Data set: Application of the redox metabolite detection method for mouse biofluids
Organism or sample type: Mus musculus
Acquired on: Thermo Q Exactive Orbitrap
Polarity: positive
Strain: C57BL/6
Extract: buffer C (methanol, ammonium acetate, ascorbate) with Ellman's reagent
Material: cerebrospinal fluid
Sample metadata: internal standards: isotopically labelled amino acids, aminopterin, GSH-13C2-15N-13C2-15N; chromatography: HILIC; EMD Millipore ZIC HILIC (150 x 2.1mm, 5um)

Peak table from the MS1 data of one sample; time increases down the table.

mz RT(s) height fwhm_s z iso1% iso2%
220.182 592 2.1e4 26 - - -
226.097 592 2.1e4 20 - - -
466.981 592 1.9e4 13 - - -
134.045 593 5.9e4 16 - - -
683.025 593 4.1e4 16 - - -
169.122 593 3.7e4 37 - - -
117.102 593 3.5e4 41 - - -
143.040 593 3.3e4 44 - - -
263.087 593 3.1e4 14 - - -
665.013 593 2.7e4 7 - - -
247.226 593 2.6e4 14 - - -
173.201 593 2.1e4 11 - - -
136.060 595 1.0e5 16 - - -
113.071 595 7.4e4 17 - - -
125.038 595 4.2e4 48 - - -
192.087 595 3.5e4 31 - - -
600.998 595 3.0e4 16 - - -
122.096 595 3.0e4 57 - - -
92.046 595 3.0e4 9 - - -
126.066 595 2.9e4 27 - - -
535.265 595 2.8e4 27 - - -
114.055 595 2.7e4 19 - - -
180.159 595 2.7e4 21 - - -
240.096 595 2.7e4 12 - - -
181.122 595 2.5e4 17 - - -
175.112 595 2.5e4 7 - - -
448.349 595 2.4e4 9 - - -
195.138 595 1.7e4 11 - - -
624.936 596 3.8e4 25 - - -
111.055 596 2.3e4 11 - - -
195.003 598 4.4e4 10 - - -
223.063 598 2.6e4 24 - - -
118.050 598 2.2e4 10 - - -
173.021 599 6.7e4 13 - - -
222.097 599 6.5e4 28 - - -
223.119 599 6.5e4 17 - - -
140.126 599 5.4e4 69 - - -
460.269 599 4.7e4 25 - - -
600.519 599 4.3e4 59 - - -
708.487 599 3.5e4 53 - - -
372.065 599 3.4e4 43 - - -
332.005 599 3.1e4 28 - - -
115.087 599 2.9e4 12 - - -
614.482 599 2.8e4 13 - - -
238.180 599 2.7e4 27 - - -
628.028 599 2.7e4 9 - - -
143.154 599 2.6e4 27 - - -
183.102 599 2.4e4 40 - - -
588.446 599 2.4e4 33 - - -
118.065 599 1.8e4 11 - - -
74.098 601 8.0e4 40 - - -
627.033 601 4.6e4 20 - - -
228.018 601 4.2e4 49 - - -
677.006 601 2.9e4 18 - - -
194.066 601 2.8e4 30 - - -
110.071 601 2.7e4 15 - - -
314.146 601 2.4e4 29 - - -
312.228 601 2.4e4 33 - - -
279.180 601 2.2e4 25 - - -
270.982 603 6.3e4 41 - - -
465.376 603 4.7e4 46 - - -
360.149 603 4.0e4 29 - - -
701.035 603 2.7e4 10 - - -
255.118 603 2.7e4 10 - - -
685.202 603 2.6e4 40 - - -
242.132 605 9.8e4 15 - - -
661.031 605 5.0e4 27 - - -
580.322 605 4.6e4 65 - - -
192.138 605 4.5e4 134 - - -
431.384 605 3.1e4 35 - - -
429.012 605 3.1e4 21 - - -
397.028 605 2.3e4 13 - - -
128.070 605 2.1e4 11 - - -
268.190 605 1.8e4 9 - - -
224.076 607 8.6e4 17 - - -
256.102 607 8.2e4 20 - - -
253.103 607 7.6e4 28 - - -
157.080 607 7.4e4 17 - - -
216.014 607 7.2e4 15 - - -
234.025 607 5.6e4 13 - - -
297.057 607 5.4e4 35 - - -
388.181 607 5.4e4 26 - - -
298.100 607 4.8e4 13 - - -
228.071 607 4.6e4 20 - - -
428.084 607 4.2e4 19 - - -
114.066 607 3.8e4 13 - - -
433.039 607 3.7e4 13 - - -
156.149 607 3.2e4 53 - - -
99.055 607 2.4e4 9 - - -
142.086 607 2.3e4 23 - - -
190.035 607 2.3e4 36 - - -
120.065 609 1.1e5 25 - - -
205.082 609 6.6e4 13 - - -
423.007 609 5.2e4 17 - - -
269.044 609 4.9e4 39 - - -
337.000 609 4.1e4 26 - - -
379.018 609 3.4e4 25 - - -
293.097 609 3.2e4 32 - - -
215.003 609 3.0e4 17 - - -
425.041 609 2.6e4 13 - - -
441.018 611 8.9e4 28 - - -
366.108 611 7.7e4 26 - - -
215.016 611 6.3e4 20 - - -
274.040 611 5.9e4 25 - - -
465.033 611 4.7e4 17 - - -
233.014 611 3.0e4 26 - - -
468.389 611 2.9e4 35 - - -
170.165 611 2.3e4 24 - - -
176.066 614 6.0e4 15 - - -
253.066 614 5.5e4 42 - - -
332.044 614 4.5e4 30 - - -
272.007 614 4.2e4 39 - - -
487.028 614 4.1e4 32 - - -
211.019 614 3.9e4 50 - - -
249.000 614 3.8e4 17 - - -
208.045 614 3.3e4 38 - - -
535.264 614 3.2e4 11 - - -
176.092 614 3.0e4 15 - - -
131.034 614 2.9e4 17 - - -
385.022 616 1.2e5 32 1 27 -
459.029 616 8.5e4 23 - - -
463.000 616 7.7e4 24 - - -
231.011 616 6.7e4 15 - - -
481.011 616 5.6e4 25 - - -
381.079 616 4.5e4 31 - - -
315.067 616 4.0e4 17 - - -
233.174 616 3.6e4 131 - - -
342.996 616 3.3e4 11 - - -
168.123 616 2.9e4 9 - - -
444.989 616 2.9e4 46 - - -
414.977 616 2.8e4 25 - - -
154.050 616 2.6e4 9 - - -
701.035 616 2.6e4 15 - - -
226.097 616 2.4e4 26 - - -
367.012 618 1.1e5 32 - - -
382.989 618 7.7e4 43 - - -
602.020 618 4.6e4 15 - - -
447.022 618 4.6e4 28 - - -
254.086 618 4.1e4 11 - - -
452.010 618 2.8e4 9 - - -
278.086 618 2.8e4 11 - - -
612.181 618 2.6e4 57 - - -
360.077 618 2.4e4 13 - - -
268.190 618 2.3e4 20 - - -
231.097 620 1.1e5 17 - - -
251.033 620 8.1e4 43 - - -
401.000 620 7.2e4 32 - - -
441.162 620 4.6e4 24 - - -
209.003 620 4.5e4 17 - - -
177.055 620 3.3e4 35 - - -
174.992 620 3.2e4 11 - - -
240.142 620 3.1e4 31 - - -
175.083 620 3.0e4 11 - - -
274.975 620 2.7e4 9 - - -
185.117 620 2.6e4 26 - - -
246.001 620 2.6e4 9 - - -
129.066 620 2.5e4 13 - - -
429.012 620 2.2e4 9 - - -
285.200 620 2.2e4 17 - - -
340.393 620 1.9e4 9 - - -
144.987 622 1.1e5 52 - - -
235.092 622 6.0e4 13 - - -
169.122 622 3.7e4 24 - - -
126.055 622 3.5e4 13 - - -
368.014 622 3.2e4 17 - - -
349.054 622 3.2e4 13 - - -
150.027 622 3.1e4 26 - - -
230.140 622 2.6e4 9 - - -
271.027 625 6.9e4 15 - - -
74.098 625 5.3e4 17 - - -
198.112 625 3.6e4 24 - - -
685.202 625 2.6e4 26 - - -
212.164 625 1.7e4 9 - - -
168.123 627 3.0e4 13 - - -
520.435 627 2.9e4 20 - - -
299.121 627 2.8e4 9 - - -
252.159 629 3.0e4 31 - - -
512.415 629 2.7e4 17 - - -
139.018 631 1.1e5 71 - - -
293.084 631 3.8e4 15 - - -
278.012 631 3.8e4 24 - - -
222.982 631 3.7e4 17 - - -
256.263 631 3.7e4 103 - - -
293.989 631 3.1e4 11 - - -
460.269 631 2.8e4 13 - - -
123.080 631 2.7e4 15 - - -
183.102 631 1.9e4 13 - - -
196.980 633 8.8e4 20 - - -
449.366 633 4.0e4 28 - - -
249.108 633 3.9e4 9 - - -
160.181 633 3.8e4 17 - - -
417.040 633 3.7e4 28 - - -
364.136 633 2.7e4 11 - - -
211.169 633 2.7e4 31 - - -
252.123 633 2.5e4 9 - - -
240.096 633 2.4e4 9 - - -
173.201 633 2.3e4 13 - - -
124.112 633 2.2e4 11 - - -
457.974 633 2.2e4 9 - - -
131.118 633 2.1e4 17 - - -
